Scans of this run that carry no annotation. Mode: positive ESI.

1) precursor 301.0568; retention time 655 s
283.059 74
269.044 34
256.063 21
255.064 87
242.056 8
241.048 10
225.059 10
224.042 9
223.036 100
166.997 20
153.018 26
148.988 10
137.022 9
105.034 12

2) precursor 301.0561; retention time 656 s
284.060 10
283.061 56
270.045 10
269.045 24
256.071 16
255.065 83
241.047 11
225.054 15
224.045 19
223.038 100
181.015 8
166.996 12
153.017 30
105.033 9

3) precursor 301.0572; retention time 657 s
284.064 9
283.060 60
269.043 27
256.068 11
255.067 69
241.048 13
225.055 15
224.042 15
223.038 100
166.995 9
153.017 27
148.986 10
137.024 9
105.036 7

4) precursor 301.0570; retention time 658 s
284.061 10
283.060 66
269.043 34
256.071 17
255.064 76
241.049 16
225.054 17
224.042 20
223.039 100
181.011 9
166.997 9
153.018 32
148.986 8
105.034 9

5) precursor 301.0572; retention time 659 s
284.064 10
283.058 66
269.046 30
256.068 15
255.065 80
241.049 12
225.057 17
224.041 12
223.039 100
166.996 11
153.018 31
107.085 17
105.067 9
93.069 11

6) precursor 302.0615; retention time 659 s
284.065 12
283.059 47
269.042 33
256.066 17
255.065 73
241.048 11
225.054 23
224.041 13
223.038 100
166.997 12
153.017 32
107.085 21
93.069 9
81.070 8

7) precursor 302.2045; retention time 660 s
283.060 54
269.042 40
255.065 77
241.048 17
225.053 18
224.040 17
223.039 100
166.997 14
153.019 40
148.988 13
107.085 37
105.068 18
93.071 23
81.070 19

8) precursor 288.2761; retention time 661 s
286.079 100
273.862 5
273.054 6
272.058 47
271.052 65
270.080 6
169.013 5
168.002 6
106.086 55
88.076 22
71.083 13
70.069 7

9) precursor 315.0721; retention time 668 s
301.070 23
300.062 100
272.055 16
269.194 10
251.201 11
229.111 14
170.154 9
168.003 17
81.066 10
78.037 12

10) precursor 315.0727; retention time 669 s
301.064 22
300.162 8
300.061 100
297.208 7
283.093 11
279.170 7
272.083 10
269.077 11
174.109 7
174.055 8
135.044 12
121.114 7
93.065 9

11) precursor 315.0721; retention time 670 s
301.063 18
300.062 100
283.062 16
282.053 16
272.067 23
222.121 11
179.158 9
178.051 10
168.000 10
155.085 9
133.061 14
119.090 10
109.100 10
81.067 11

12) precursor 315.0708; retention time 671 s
300.059 100
282.057 18
268.173 15
234.931 14
169.014 18
159.110 25
153.026 20
151.061 18
117.079 19
109.097 16
105.062 15

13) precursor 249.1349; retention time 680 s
151.075 4
149.097 6
147.080 6
119.085 11
111.044 20
109.064 5
107.084 4
105.070 8
95.049 9
93.070 7
91.054 7
84.052 5
83.049 100
67.054 7

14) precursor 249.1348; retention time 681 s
151.076 5
149.096 5
147.080 7
119.085 13
111.044 20
105.070 6
95.049 7
93.070 7
91.054 6
84.052 5
83.049 100
81.070 4
79.053 5
67.054 7

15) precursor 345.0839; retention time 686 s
331.074 14
330.074 53
329.062 81
315.049 45
313.069 21
312.061 100
311.050 60
295.062 30
288.051 17
287.051 44
285.073 15
284.067 24
269.047 17
184.025 12

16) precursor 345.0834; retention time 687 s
331.072 14
330.071 73
329.064 60
316.039 9
315.047 28
313.064 25
312.066 100
311.051 27
301.084 5
295.058 30
288.056 10
287.054 43
284.065 25
269.048 23

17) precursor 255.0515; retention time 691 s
213.156 33
153.017 100
109.117 46
89.062 33
69.033 36

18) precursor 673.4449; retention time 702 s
347.158 4
339.254 3
338.236 21
337.237 100
320.243 6
319.225 22
318.195 3
301.210 10
221.180 3

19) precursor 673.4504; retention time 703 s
339.242 4
338.239 20
337.236 100
320.230 7
319.225 23
302.225 4
301.220 9
289.223 3

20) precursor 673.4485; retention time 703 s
338.240 21
337.237 100
320.230 6
319.225 28
301.216 18
255.205 4

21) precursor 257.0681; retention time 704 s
255.059 4
179.034 4
173.056 4
154.019 11
153.017 100
132.054 4
131.090 5
131.048 56
107.047 6
103.054 16
91.052 4

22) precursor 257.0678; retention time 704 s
154.022 6
153.017 100
151.038 3
131.048 38
107.048 3
103.054 21
91.056 3

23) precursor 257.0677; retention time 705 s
154.020 5
153.017 100
132.051 5
131.049 40
103.054 16

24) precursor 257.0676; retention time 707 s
154.019 8
153.018 100
151.040 4
132.052 4
131.048 47
103.054 18

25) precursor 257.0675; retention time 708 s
154.021 9
153.018 100
132.052 6
131.048 45
103.054 15

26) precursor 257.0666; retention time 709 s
154.023 5
153.018 100
132.050 5
131.048 43
107.048 3
103.055 15

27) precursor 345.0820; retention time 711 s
343.071 12
331.074 18
330.071 100
313.063 13
312.066 55
285.069 19
284.068 60
256.071 14

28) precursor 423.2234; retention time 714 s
301.215 90
283.206 75
161.131 53
147.117 64
145.100 59
133.101 82
123.116 61
121.100 73
119.085 62
107.084 100
105.070 62
95.086 59
93.069 69
81.068 54

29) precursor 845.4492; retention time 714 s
424.237 7
423.235 26
406.239 13
405.226 58
319.228 6
302.218 15
301.214 100
284.207 7
283.208 22
265.195 9
255.209 8

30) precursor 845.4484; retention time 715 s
424.240 4
423.231 18
406.232 14
405.226 52
319.225 10
302.217 18
301.215 100
284.208 6
283.205 20
273.229 4
265.190 3
255.212 6

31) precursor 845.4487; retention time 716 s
424.243 8
423.234 29
407.247 5
406.235 18
405.224 74
387.209 6
319.235 6
303.217 4
302.216 22
301.217 100
284.210 5
283.204 23
265.186 5
255.214 6

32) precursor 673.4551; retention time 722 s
335.216 7
320.229 10
319.228 23
302.216 18
301.285 11
301.215 100
283.205 10
274.253 9
273.220 27
255.207 29
245.154 46
199.151 6
175.066 5
109.100 7

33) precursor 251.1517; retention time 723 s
149.095 25
135.080 14
131.085 20
121.102 17
111.044 12
107.085 62
105.068 21
95.086 11
93.070 31
91.055 16
83.049 100
81.069 36
79.054 17
67.055 17

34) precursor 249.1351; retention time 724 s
151.076 8
149.096 13
147.080 6
131.086 6
121.098 8
119.085 19
111.044 16
107.085 11
105.070 11
95.047 8
93.070 12
83.049 100
81.068 12
67.054 10

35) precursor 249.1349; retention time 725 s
151.075 6
149.095 9
119.085 12
111.043 20
107.086 7
105.069 11
95.086 7
95.050 7
93.069 10
91.054 8
84.051 6
83.049 100
81.069 5
67.054 10

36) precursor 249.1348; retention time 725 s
151.072 5
149.095 6
147.079 8
119.085 13
111.044 15
107.085 6
105.070 8
95.049 6
93.069 12
91.054 10
83.049 100
81.069 6
79.054 6
67.054 7

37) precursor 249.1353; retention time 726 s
151.074 5
149.097 8
147.080 9
119.085 15
111.044 21
107.085 4
105.070 7
95.085 6
95.048 5
93.070 8
91.054 6
84.052 6
83.049 100
67.055 6

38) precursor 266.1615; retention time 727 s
175.072 6
151.073 5
149.095 7
147.082 11
131.083 5
119.084 10
111.044 22
107.085 4
105.069 6
95.085 4
95.048 5
93.069 8
84.051 6
83.049 100

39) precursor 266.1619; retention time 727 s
193.087 7
175.075 5
151.076 5
149.096 7
147.081 11
119.086 13
111.044 20
105.071 7
95.050 6
93.069 7
84.056 5
83.049 100
81.069 4
67.053 5

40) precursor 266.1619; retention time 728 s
193.083 6
151.075 9
149.096 8
147.081 10
133.099 5
121.101 6
119.085 12
111.044 18
109.064 6
105.070 5
95.084 6
95.050 6
93.067 8
83.048 100

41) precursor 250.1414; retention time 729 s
151.075 5
149.095 5
147.081 11
119.086 13
111.044 20
109.062 4
107.087 4
105.070 11
95.048 7
93.069 6
91.054 8
84.052 6
83.049 100
79.054 5

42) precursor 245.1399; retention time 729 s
199.146 41
159.115 51
157.101 100
145.100 64
144.089 25
143.085 56
131.084 43
119.087 21
117.070 28
105.070 35
95.086 37
93.069 27
91.054 31
67.053 21

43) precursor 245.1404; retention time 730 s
199.145 47
159.116 40
157.100 100
145.102 43
143.085 56
131.084 46
129.069 29
117.069 28
107.085 31
105.069 48
95.085 38
93.071 28
91.055 27
79.052 21

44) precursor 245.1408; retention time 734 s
199.146 75
189.089 31
185.097 33
159.116 57
157.101 100
145.100 53
143.086 82
131.085 46
117.068 44
107.085 61
105.071 48
95.086 31
93.071 29
91.053 33

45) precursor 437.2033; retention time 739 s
333.203 40
316.199 36
315.195 100
297.186 34
288.246 10
269.187 23
241.122 10
191.103 10
173.131 11
161.093 10
147.120 12
135.119 16
107.086 17
81.069 17

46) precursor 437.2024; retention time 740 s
334.202 10
333.210 18
316.197 19
315.193 100
297.180 22
269.188 13
187.137 9
147.114 10
145.099 12
135.115 11
95.085 13
93.071 8
81.070 12
69.069 9

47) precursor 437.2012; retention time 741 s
333.205 26
316.192 16
315.193 100
297.185 29
269.187 19
187.148 16
149.094 12
147.115 10
135.116 18
133.096 13
119.084 13
107.084 14
95.087 11
93.068 9

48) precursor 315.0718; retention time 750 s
301.070 14
300.063 100
299.057 11
183.134 5
137.093 6
135.039 6
117.067 6
82.113 5
81.070 6

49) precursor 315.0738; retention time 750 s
302.058 5
301.061 33
300.064 100
299.057 8
272.084 6
139.158 6
109.130 6
69.079 5

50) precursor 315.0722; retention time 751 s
301.066 14
300.060 100
299.065 9
195.055 5
121.097 6

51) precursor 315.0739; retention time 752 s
301.064 17
300.062 100
285.030 8
272.069 6
257.062 6
161.158 6
97.066 5

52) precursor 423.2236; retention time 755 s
302.216 28
301.216 100
273.223 25
255.210 47
213.163 24
199.147 31
185.132 29
147.118 28
123.116 40
121.101 38
109.100 29
107.086 36
95.085 39
81.069 24

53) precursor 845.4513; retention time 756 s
425.252 7
424.236 21
423.242 100
406.233 14
405.385 5
405.223 67
302.222 10
301.218 31

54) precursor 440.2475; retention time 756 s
319.224 20
302.220 18
301.216 100
283.202 54
273.216 19
255.206 43
199.144 21
185.128 18
159.115 21
145.103 16
123.111 17
119.093 17
109.097 18
93.067 17

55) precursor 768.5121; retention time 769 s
659.439 5
582.771 6
480.152 5
394.281 16
393.285 93
377.268 25
376.401 6
376.258 100

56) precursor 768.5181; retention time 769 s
395.287 4
394.286 16
393.283 66
377.262 19
376.257 100

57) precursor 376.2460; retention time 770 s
359.246 7
358.248 19
303.186 22
302.186 100
294.194 17
293.188 82
292.201 68
275.179 14
274.191 5
218.127 9
210.129 8
209.131 40
208.149 8
125.070 6

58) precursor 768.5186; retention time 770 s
394.281 22
393.285 60
377.265 18
376.258 100

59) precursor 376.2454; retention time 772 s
358.248 16
303.189 19
302.184 100
294.187 17
293.187 76
292.202 57
275.174 11
218.126 8
210.125 6
209.129 29
208.144 5

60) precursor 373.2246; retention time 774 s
358.246 19
311.196 11
302.185 96
293.187 82
292.201 100
275.170 21
218.129 13
213.185 9
209.128 35
208.146 10
176.099 9
145.103 9
119.083 8
95.088 14

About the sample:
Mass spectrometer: micrOTOF-Q II
Run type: pooled QC
Project: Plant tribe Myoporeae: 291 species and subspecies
